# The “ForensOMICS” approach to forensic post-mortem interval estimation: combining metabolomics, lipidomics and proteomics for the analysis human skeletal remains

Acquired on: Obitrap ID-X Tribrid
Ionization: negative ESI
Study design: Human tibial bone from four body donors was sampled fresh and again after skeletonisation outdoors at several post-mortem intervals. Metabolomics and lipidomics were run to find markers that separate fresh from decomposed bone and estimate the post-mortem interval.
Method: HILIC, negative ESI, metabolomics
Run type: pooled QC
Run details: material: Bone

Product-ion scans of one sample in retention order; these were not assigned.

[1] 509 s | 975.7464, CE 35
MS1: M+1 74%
peak_mz  INTENSITY
114.8843  165
123.8486  182
125.0961  203
174.2192  206
180.2171  240
227.2742  256
281.2469  999
672.1061  287
930.9519  252

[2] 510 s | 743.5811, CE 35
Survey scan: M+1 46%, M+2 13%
peak_mz  INTENSITY
103.0641  162
242.8486  317
278.8165  327
697.3821  999

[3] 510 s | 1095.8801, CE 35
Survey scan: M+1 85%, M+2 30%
peak_mz  INTENSITY
112.9081  541
151.0954  778
171.9022  626
183.9908  741
205.0146  735
254.9247  796
607.0894  999
684.9157  891

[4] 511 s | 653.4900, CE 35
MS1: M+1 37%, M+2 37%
peak_mz  INTENSITY
125.0362  735
168.8593  896
249.2540  822
305.0502  817
356.1409  999
571.7586  829

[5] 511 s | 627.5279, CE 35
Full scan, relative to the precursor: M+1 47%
peak_mz  INTENSITY
127.9530  669
185.0776  756
189.9623  762
254.9328  695
274.1845  751
357.2226  760
358.2969  999
579.2385  824

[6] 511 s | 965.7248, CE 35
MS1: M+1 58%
peak_mz  INTENSITY
101.9957  145
129.0643  187
155.1064  202
180.9549  220
253.2157  750
255.2317  904
281.2471  999
716.7604  250
809.7119  276

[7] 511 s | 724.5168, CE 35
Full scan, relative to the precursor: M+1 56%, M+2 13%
peak_mz  INTENSITY
99.9948  64
100.9337  999
115.9208  513
158.9757  813
307.3839  68
407.7445  63
503.6028  72
612.5565  67

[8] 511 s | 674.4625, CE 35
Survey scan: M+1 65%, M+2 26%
peak_mz  INTENSITY
261.1305  160
543.3851  77
558.4093  999
674.4623  357

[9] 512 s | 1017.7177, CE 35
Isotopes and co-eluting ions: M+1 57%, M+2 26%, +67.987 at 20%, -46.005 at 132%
peak_mz  INTENSITY
101.0586  200
112.9849  999
115.1160  235
134.9838  245
202.1173  314
318.6598  383
429.1231  384
456.8511  388
587.1779  421
673.3188  393

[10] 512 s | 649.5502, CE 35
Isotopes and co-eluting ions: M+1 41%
peak_mz  INTENSITY
84.0085  999
174.8871  285
183.8395  286
204.9140  329
331.6935  289
382.2657  311
400.1502  353
415.3212  391
524.6428  307
564.5361  506

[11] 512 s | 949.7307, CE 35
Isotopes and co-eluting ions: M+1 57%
peak_mz  INTENSITY
119.0683  389
142.9156  397
178.7938  702
255.2316  999
281.2478  854
317.0139  579
338.1054  594
355.4250  563
392.0775  587
481.3616  585

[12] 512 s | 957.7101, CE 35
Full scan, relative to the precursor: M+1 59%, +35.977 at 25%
peak_mz  INTENSITY
161.0228  476
252.1824  554
270.9186  597
276.1363  625
297.0848  554
396.1569  748
911.6542  999
915.6676  734
